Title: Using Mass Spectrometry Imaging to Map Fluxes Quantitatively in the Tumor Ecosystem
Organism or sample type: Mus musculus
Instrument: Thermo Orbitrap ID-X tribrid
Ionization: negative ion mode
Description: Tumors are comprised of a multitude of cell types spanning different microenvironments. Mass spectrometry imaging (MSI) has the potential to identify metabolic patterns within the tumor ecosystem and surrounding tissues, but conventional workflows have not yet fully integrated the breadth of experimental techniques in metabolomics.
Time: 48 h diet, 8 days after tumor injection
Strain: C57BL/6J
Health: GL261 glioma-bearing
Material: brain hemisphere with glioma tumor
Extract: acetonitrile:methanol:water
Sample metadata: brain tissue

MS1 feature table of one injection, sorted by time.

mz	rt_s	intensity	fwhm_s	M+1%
624.778	833	2.4e3	10	-
272.879	833	2.3e3	16	-
252.905	833	2.0e3	14	-
470.796	833	1.9e3	8	-
99.926	833	1.4e3	30	-
602.794	833	1.3e3	10	-
144.975	835	9.3e3	36	-
410.859	835	7.5e3	14	-
133.014	835	7.5e3	68	-
87.009	835	6.2e3	10	-
432.841	835	5.6e3	10	-
92.025	835	4.5e3	81	-
586.821	835	3.9e3	10	-
178.051	835	3.7e3	26	-
121.041	835	3.4e3	44	-
564.840	835	3.4e3	12	-
154.960	835	2.6e3	14	-
117.019	835	2.3e3	14	-
96.009	835	2.1e3	36	-
200.953	835	2.0e3	18	-
100.040	835	1.9e3	57	-
122.025	835	1.7e3	8	-
452.815	835	1.5e3	24	-
434.816	835	1.4e3	12	-
340.858	835	1.3e3	16	-
191.020	837	1.5e4	8	-
94.990	837	6.3e3	59	-
194.906	837	5.8e3	10	-
85.030	837	4.5e3	20	-
96.970	837	3.2e3	36	-
80.965	837	2.7e3	12	-
88.988	837	2.0e3	16	-
608.803	837	2.0e3	16	-
430.833	837	1.8e3	10	-
172.970	837	1.4e3	22	-
83.025	839	6.1e3	10	-
91.040	839	4.4e3	12	-
166.957	839	3.6e3	14	-
120.972	839	2.5e3	18	-
87.045	839	1.9e3	40	-
117.929	841	3.9e3	8	-
75.009	841	3.3e3	16	-
82.030	841	2.0e3	22	-
245.879	841	1.7e3	14	-
94.993	843	2.3e4	14	-
88.040	843	7.9e3	22	-
176.961	843	7.8e3	26	-
90.971	843	7.2e3	18	-
118.009	843	2.6e3	18	-
113.036	843	1.8e3	91	-
188.939	843	1.7e3	20	-
111.009	843	1.6e3	44	-
94.979	845	1.7e4	12	-
98.025	845	4.8e3	16	-
171.139	845	1.6e3	50	-
131.998	845	1.5e3	12	-
191.020	847	1.8e4	10	-
83.025	847	7.3e3	12	-
166.054	847	7.1e3	36	-
96.977	847	6.0e3	56	-
173.494	847	5.3e3	40	-
396.861	847	4.7e3	123	-
138.935	847	3.9e3	64	-
74.025	847	3.1e3	22	-
96.960	847	3.0e3	14	-
135.045	847	2.7e3	244	-
218.921	847	2.1e3	20	-
278.942	847	1.5e3	14	-
374.879	849	1.2e4	123	-
99.020	849	4.4e3	64	-
234.920	849	4.2e3	14	-
97.041	849	2.4e3	40	-
350.912	849	1.5e3	26	-
162.960	849	1.4e3	62	-
128.035	851	1.3e4	109	-
121.029	851	3.1e3	36	-
99.926	851	2.2e3	20	-
101.061	851	1.9e3	26	-
127.015	851	1.8e3	42	-
608.806	851	1.4e3	20	-
166.957	853	3.6e3	32	-
111.020	853	1.9e3	112	-
94.980	855	2.8e4	20	-
194.906	855	2.5e4	12	-
195.906	855	3.7e3	8	-
154.947	855	2.3e3	32	-
403.832	855	2.1e3	10	-
114.935	855	2.0e3	16	-
95.980	857	7.2e3	20	-
116.959	859	8.3e3	12	-
98.025	859	4.7e3	12	-
75.009	859	3.7e3	30	-
93.009	859	1.9e3	14	-
92.025	861	4.6e3	14	-
172.958	861	3.1e3	48	-
179.056	861	2.1e3	36	-
111.020	861	1.7e3	10	-
77.970	861	1.7e3	34	-
110.025	861	1.6e3	42	-
87.009	863	7.0e3	28	-
83.025	863	6.3e3	40	-
157.123	863	5.2e3	24	-
85.029	863	4.4e3	14	-
120.972	863	2.6e3	40	-
94.001	863	2.5e3	28	-
94.030	863	1.7e3	38	-
746.811	863	1.6e3	38	-
105.936	865	6.1e3	14	-
134.047	865	5.4e3	44	-
493.838	865	1.5e3	24	-
514.831	865	1.5e3	6	-
94.993	867	2.8e4	28	-
191.020	867	1.4e4	8	-
176.961	867	5.6e3	10	-
178.051	867	4.7e3	26	-
96.977	867	4.7e3	10	-
148.040	867	3.5e3	107	-
93.009	867	2.4e3	10	-
129.056	867	2.1e3	44	-
109.041	867	1.9e3	50	-
172.970	867	1.8e3	28	-
648.824	867	1.5e3	20	-
129.019	867	1.5e3	70	-
166.054	869	8.1e3	34	9
144.975	869	6.8e3	14	-
90.971	869	6.6e3	16	-
154.960	869	3.4e3	44	-
100.040	869	2.2e3	20	-
170.997	869	1.4e3	44	-
102.056	871	3.1e3	20	-
82.030	871	2.0e3	52	-
114.936	871	1.4e3	28	-
162.982	873	2.3e3	44	-
770.760	873	1.3e3	20	-
194.906	875	2.6e4	12	-
116.927	875	4.9e3	10	-
272.883	875	4.3e3	10	-
92.025	875	4.2e3	14	-
216.922	875	3.0e3	44	-
116.959	875	2.9e3	34	-
192.911	875	1.5e3	12	-
179.056	875	1.5e3	12	-
100.040	877	2.1e3	52	-
105.936	879	8.7e3	20	-
659.815	879	1.5e3	28	-
96.977	881	4.7e3	14	-
94.030	881	1.7e3	20	-
77.970	881	1.7e3	10	-
548.867	883	1.4e4	115	-
102.056	883	3.4e3	10	-
86.025	883	1.6e3	46	-
470.854	883	1.4e3	89	-
102.020	883	1.3e3	8	-
157.123	885	4.6e3	12	16
130.087	885	3.4e3	36	-
75.009	885	3.1e3	12	-
154.947	885	2.2e3	28	-
114.056	885	1.7e3	14	-
101.024	887	2.0e4	44	-
95.980	887	8.0e3	20	-
172.958	887	3.6e3	18	-
118.009	887	2.8e3	70	-
87.003	887	1.9e3	20	-
130.051	887	1.9e3	14	-
98.025	889	5.5e3	34	-
158.950	889	4.2e3	24	-
178.051	889	3.8e3	22	-
124.040	889	2.8e3	62	-
74.025	889	2.6e3	10	-
105.044	889	2.2e3	89	-
87.045	889	2.1e3	26	-
93.019	891	7.2e3	48	-
526.885	893	1.2e4	99	-
570.848	893	7.8e3	101	-
144.975	893	6.4e3	18	-
350.914	893	3.9e3	30	-
130.087	893	3.2e3	30	-
160.949	893	2.6e3	24	-
93.009	893	2.5e3	22	-
179.056	893	2.1e3	20	-
96.009	893	2.0e3	54	-
746.812	893	1.9e3	64	-
102.020	893	1.9e3	10	-
581.821	893	1.4e3	16	-
768.793	893	1.3e3	103	-
234.920	895	6.3e3	64	-
494.844	895	2.0e3	18	-
115.076	895	1.6e3	58	-
121.029	897	3.6e3	52	-
120.972	897	2.4e3	26	-
111.020	897	2.2e3	38	-
107.934	899	4.3e3	24	-
172.958	899	3.5e3	12	-
75.962	899	3.4e3	12	-
109.041	899	1.8e3	34	-
117.929	901	6.1e3	8	-
134.047	901	5.7e3	32	-
272.883	901	4.6e3	10	-
195.906	901	4.5e3	8	-
154.947	901	4.4e3	16	-
